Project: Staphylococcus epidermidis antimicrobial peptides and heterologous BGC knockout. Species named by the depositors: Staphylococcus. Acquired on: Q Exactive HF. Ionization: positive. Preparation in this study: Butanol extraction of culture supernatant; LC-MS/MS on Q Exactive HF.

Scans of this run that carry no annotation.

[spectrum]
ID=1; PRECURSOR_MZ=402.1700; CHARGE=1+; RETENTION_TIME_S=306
peak_mz	Rel. Int.
69.0706	0.03
109.0542	0.02
151.1447	0.02
219.0744	0.10
219.0954	0.03
224.0969	0.02
225.0788	0.19
254.1172	0.08
282.0775	0.03
283.0839	0.05
283.2631	0.04
288.2696	0.05
296.0912	0.03
309.2740	0.03
356.1631	0.09
362.0769	0.03
402.1699	1.00

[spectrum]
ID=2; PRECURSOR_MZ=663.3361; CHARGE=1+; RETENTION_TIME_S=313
peak_mz	Rel. Int.
53.0491	0.02
85.0060	0.03
136.9960	0.03
206.0591	0.03
303.3162	0.06
303.3490	0.04
532.3425	0.03
540.8961	0.03
543.3840	0.25
663.3367	1.00

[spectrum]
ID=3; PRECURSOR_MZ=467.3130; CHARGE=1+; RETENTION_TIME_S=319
peak_mz	Rel. Int.
51.9225	0.04
51.9249	0.02
57.0704	0.03
217.1663	0.12
217.1924	0.04
225.1798	0.02
226.0665	0.02
303.3307	0.04
467.3116	1.00

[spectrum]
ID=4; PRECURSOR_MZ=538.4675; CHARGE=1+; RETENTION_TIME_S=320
peak_mz	Rel. Int.
57.0706	0.12
74.0970	1.00
109.8960	0.03
110.1147	0.03
126.9360	0.03
141.0949	0.03
282.2800	0.09
283.2821	0.06
303.3183	0.05
520.5787	0.04

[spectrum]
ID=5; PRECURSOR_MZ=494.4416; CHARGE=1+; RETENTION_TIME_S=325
peak_mz	Rel. Int.
57.0706	0.12
74.0970	1.00
98.8870	0.03
193.1721	0.02
217.0953	0.12
217.1214	0.07
303.3397	0.04
336.8033	0.03

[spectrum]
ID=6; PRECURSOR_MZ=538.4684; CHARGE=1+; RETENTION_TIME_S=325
peak_mz	Rel. Int.
57.0705	0.11
58.0346	0.01
74.0970	1.00
133.0867	0.02
217.0463	0.11
246.8464	0.02
282.2767	0.11
283.2831	0.10
300.3085	0.02
303.3411	0.03
415.3491	0.02

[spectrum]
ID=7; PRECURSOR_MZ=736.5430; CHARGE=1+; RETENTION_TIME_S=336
peak_mz	Rel. Int.
57.0706	0.12
74.0970	1.00
327.0777	0.02
383.1411	0.04
439.2029	0.06
495.2661	0.10
551.3289	0.05
607.3931	0.03

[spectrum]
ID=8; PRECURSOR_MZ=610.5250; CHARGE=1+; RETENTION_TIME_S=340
peak_mz	Rel. Int.
57.0706	0.13
74.0971	1.00
85.1022	0.02
89.0604	0.03
159.8018	0.02
164.8595	0.02
216.9626	0.14
249.8637	0.02
303.3383	0.03
441.2048	0.02
498.2740	0.03
580.7570	0.02

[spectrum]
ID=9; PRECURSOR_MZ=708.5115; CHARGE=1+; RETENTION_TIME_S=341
peak_mz	Rel. Int.
55.0283	0.05
57.0706	0.15
59.0498	0.07
59.9014	0.03
74.0970	0.22
130.9149	0.03
301.3590	0.03
303.3227	0.08
327.0774	0.20
379.0185	0.04
383.1408	0.34
439.2027	0.62
495.1836	0.05
495.2660	1.00
551.3284	0.52
607.3912	0.22
663.4522	0.07

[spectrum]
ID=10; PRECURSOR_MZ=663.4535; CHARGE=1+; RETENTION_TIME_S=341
peak_mz	Rel. Int.
55.0279	0.03
55.0313	0.01
57.0706	0.22
147.1167	0.02
251.0464	0.03
303.3313	0.02
307.1078	0.02
327.0781	0.40
383.1408	0.52
439.2033	0.64
495.2660	1.00
495.3290	0.02
551.3287	0.38
607.3901	0.08
663.4517	0.01

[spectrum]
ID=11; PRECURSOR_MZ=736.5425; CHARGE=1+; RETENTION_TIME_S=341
peak_mz	Rel. Int.
57.0706	0.13
74.0970	1.00
327.0788	0.02
383.1404	0.04
439.2033	0.06
495.2661	0.11
551.3283	0.06
607.3915	0.04
663.4530	0.01

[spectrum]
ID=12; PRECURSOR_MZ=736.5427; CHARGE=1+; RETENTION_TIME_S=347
peak_mz	Rel. Int.
57.0706	0.12
74.0970	1.00
303.3411	0.01
327.0769	0.02
383.1407	0.05
439.2031	0.07
495.2654	0.11
551.3293	0.06
607.3884	0.04
663.4528	0.01

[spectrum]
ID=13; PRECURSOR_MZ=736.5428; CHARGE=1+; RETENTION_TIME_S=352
peak_mz	Rel. Int.
57.0705	0.12
59.0498	0.01
74.0970	1.00
303.3288	0.03
327.0781	0.02
383.1386	0.05
439.2029	0.06
495.2663	0.10
551.3263	0.06
607.3912	0.04

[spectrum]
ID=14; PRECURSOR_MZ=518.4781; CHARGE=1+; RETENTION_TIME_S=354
peak_mz	Rel. Int.
57.0706	0.11
74.0970	1.00
77.0638	0.05
152.8247	0.05
217.1403	0.37
303.3355	0.09
347.0310	0.05

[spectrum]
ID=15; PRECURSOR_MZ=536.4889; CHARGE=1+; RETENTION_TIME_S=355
peak_mz	Rel. Int.
57.0707	0.12
74.0970	1.00
303.3067	0.06
303.3383	0.08
434.2270	0.06

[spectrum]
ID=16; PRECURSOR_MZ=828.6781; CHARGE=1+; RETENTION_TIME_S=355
peak_mz	Rel. Int.
59.0498	0.13
72.7315	0.05
74.0970	1.00
77.5548	0.05
93.7210	0.05
154.2556	0.05
201.3253	0.06
303.3199	0.17

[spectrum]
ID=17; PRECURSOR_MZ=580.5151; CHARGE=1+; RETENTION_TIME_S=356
peak_mz	Rel. Int.
57.0706	0.13
74.0971	1.00
75.9278	0.05
85.1020	0.05
108.8576	0.05
267.8404	0.05
303.3192	0.13
457.6965	0.06

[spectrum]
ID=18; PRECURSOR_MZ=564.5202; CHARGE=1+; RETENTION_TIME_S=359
peak_mz	Rel. Int.
57.0706	0.11
74.0970	1.00
75.0344	0.05
303.3318	0.15
324.7127	0.06

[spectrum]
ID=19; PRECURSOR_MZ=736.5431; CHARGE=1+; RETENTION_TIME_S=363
peak_mz	Rel. Int.
57.0706	0.14
59.0499	0.02
74.0970	1.00
303.3257	0.02
327.0784	0.02
383.1390	0.04
439.2040	0.08
462.1029	0.01
495.2656	0.11
551.3260	0.09
607.3944	0.05
663.4509	0.03

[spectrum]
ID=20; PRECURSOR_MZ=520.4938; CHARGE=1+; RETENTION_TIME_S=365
peak_mz	Rel. Int.
57.0706	0.10
64.3716	0.03
74.0970	1.00
105.2433	0.03
212.3108	0.03
219.4044	0.10
221.9128	0.03

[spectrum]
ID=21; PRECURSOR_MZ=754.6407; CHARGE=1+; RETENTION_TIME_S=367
peak_mz	Rel. Int.
57.0706	0.14
59.0498	0.33
74.0970	1.00
91.0848	0.04
238.9467	0.05
303.3154	0.10
303.3496	0.07
527.6525	0.05

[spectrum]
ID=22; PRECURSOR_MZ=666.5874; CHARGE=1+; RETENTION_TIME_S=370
peak_mz	Rel. Int.
57.0705	0.14
71.0857	0.03
74.0970	1.00
75.0321	0.03
89.9159	0.03
217.1109	0.24
303.3306	0.06
310.3102	0.05
406.5001	0.04

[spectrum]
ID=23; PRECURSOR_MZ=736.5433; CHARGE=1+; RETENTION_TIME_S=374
peak_mz	Rel. Int.
57.0706	0.12
59.0496	0.01
63.0008	0.01
74.0970	1.00
115.9553	0.01
303.3396	0.03
327.0765	0.02
353.7217	0.01
367.1024	0.01
383.1386	0.04
439.2018	0.05
442.3315	0.01
495.2670	0.11
551.3248	0.04
607.3859	0.03

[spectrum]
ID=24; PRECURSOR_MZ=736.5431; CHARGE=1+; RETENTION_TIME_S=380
peak_mz	Rel. Int.
57.0706	0.12
74.0970	1.00
303.3371	0.02
327.0782	0.02
383.1397	0.04
439.2041	0.05
482.8252	0.01
495.2669	0.11
551.3302	0.05
607.3902	0.03

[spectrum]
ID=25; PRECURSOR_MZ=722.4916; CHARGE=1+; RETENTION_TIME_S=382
peak_mz	Rel. Int.
57.0705	0.16
57.9250	0.05
74.0970	1.00
197.9411	0.07
303.3455	0.13

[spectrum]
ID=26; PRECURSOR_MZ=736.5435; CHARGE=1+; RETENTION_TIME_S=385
peak_mz	Rel. Int.
57.0706	0.12
74.0970	1.00
303.3164	0.02
303.3505	0.01
327.0770	0.01
383.1400	0.04
439.2048	0.07
495.2669	0.10
551.3273	0.06
607.3925	0.03
663.4481	0.01

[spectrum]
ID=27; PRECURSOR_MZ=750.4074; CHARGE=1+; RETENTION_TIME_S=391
peak_mz	Rel. Int.
57.0706	0.12
59.0499	0.06
74.0970	1.00
166.7948	0.05
227.0557	0.04
283.2609	0.08
303.3316	0.14
487.1883	0.05
693.3477	0.10
709.3790	0.44

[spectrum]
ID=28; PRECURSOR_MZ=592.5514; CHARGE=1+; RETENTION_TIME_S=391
peak_mz	Rel. Int.
57.0706	0.11
74.0970	1.00
87.0413	0.07
124.1051	0.06
186.8533	0.07
275.2586	0.07
303.3354	0.19

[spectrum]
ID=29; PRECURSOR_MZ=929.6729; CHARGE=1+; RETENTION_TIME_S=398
peak_mz	Rel. Int.
71.0859	0.05
74.0969	0.11
146.1834	0.04
219.0749	0.13
219.0970	0.08
249.1138	0.05
285.2365	0.05
303.3420	0.07
350.9867	0.05
357.8567	0.05
477.3094	0.06
498.1621	0.06
929.6708	1.00

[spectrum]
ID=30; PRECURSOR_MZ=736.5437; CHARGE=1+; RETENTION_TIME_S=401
peak_mz	Rel. Int.
57.0705	0.11
59.0498	0.03
73.0286	0.01
74.0970	1.00
92.8887	0.01
111.8826	0.01
229.2866	0.01
303.3087	0.02
303.3451	0.03
383.1397	0.03
439.2049	0.07
495.2661	0.11
551.3311	0.06
607.3894	0.04

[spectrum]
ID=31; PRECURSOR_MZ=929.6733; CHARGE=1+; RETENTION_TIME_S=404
peak_mz	Rel. Int.
69.9040	0.04
217.1676	0.15
217.1946	0.13
235.0506	0.05
303.3178	0.06
303.3490	0.07
364.3100	0.05
413.0730	0.05
538.8101	0.04
929.6724	1.00

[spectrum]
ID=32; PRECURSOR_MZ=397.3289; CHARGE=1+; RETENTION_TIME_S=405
peak_mz	Rel. Int.
219.0208	0.10
219.0452	0.13
372.1344	0.05
397.3292	1.00

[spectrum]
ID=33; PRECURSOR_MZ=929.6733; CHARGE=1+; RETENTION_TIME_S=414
peak_mz	Rel. Int.
91.8923	0.05
217.1650	0.10
217.1913	0.17
303.3390	0.07
705.4513	0.04
929.6721	1.00

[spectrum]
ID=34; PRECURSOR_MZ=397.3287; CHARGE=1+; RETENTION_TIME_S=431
peak_mz	Rel. Int.
116.0795	0.05
219.0217	0.09
219.0458	0.12
303.3324	0.06
397.3291	1.00

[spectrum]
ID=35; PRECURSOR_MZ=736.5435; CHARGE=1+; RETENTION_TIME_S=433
peak_mz	Rel. Int.
57.0705	0.14
74.0970	1.00
189.9774	0.02
303.3390	0.02
327.0780	0.03
383.1409	0.05
439.2018	0.09
495.2659	0.12
551.3268	0.05
607.3892	0.04

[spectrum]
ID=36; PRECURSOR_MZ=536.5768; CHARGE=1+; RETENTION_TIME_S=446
peak_mz	Rel. Int.
57.0706	0.11
74.0971	0.12
88.0762	0.06
219.0464	0.22
284.2955	0.14
303.3337	0.08
324.1738	0.06
536.5769	1.00

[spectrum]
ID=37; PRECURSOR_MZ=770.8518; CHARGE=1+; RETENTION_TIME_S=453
peak_mz	Rel. Int.
90.9771	0.63
158.9641	0.62
217.0907	0.13
217.1160	0.04
226.9309	0.02
226.9516	1.00
294.9394	0.03
303.3406	0.03
362.9256	0.06
400.8725	0.02
755.2491	0.02
770.8626	0.04

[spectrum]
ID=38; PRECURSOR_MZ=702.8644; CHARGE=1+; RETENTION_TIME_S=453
peak_mz	Rel. Int.
73.9248	0.02
90.9771	0.76
119.8584	0.02
158.9641	0.65
213.8635	0.02
219.0379	0.06
219.0594	0.02
226.9514	1.00
226.9723	0.01
303.3327	0.02
362.9251	0.04

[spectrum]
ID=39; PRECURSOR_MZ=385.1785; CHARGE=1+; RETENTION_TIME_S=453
peak_mz	Rel. Int.
73.0288	0.17
174.0762	0.31
295.6760	0.03
303.3077	0.04
303.3418	0.06
308.9234	0.03
317.1344	0.20
343.8477	0.04
385.1777	1.00

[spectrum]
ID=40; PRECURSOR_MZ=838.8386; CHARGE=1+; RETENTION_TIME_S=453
peak_mz	Rel. Int.
90.9771	0.52
158.9640	0.53
226.9514	1.00
226.9724	0.02
294.9383	0.05
303.3435	0.01
362.9259	0.16
430.9134	0.05

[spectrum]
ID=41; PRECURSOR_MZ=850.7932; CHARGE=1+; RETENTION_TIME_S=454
peak_mz	Rel. Int.
74.8858	0.05
83.0765	0.07
90.9771	1.00
158.9641	0.68
216.9337	0.28
216.9606	0.19
226.9514	0.90
238.9057	0.11
260.8892	0.11
303.3221	0.11
306.8947	0.60
442.8666	0.08
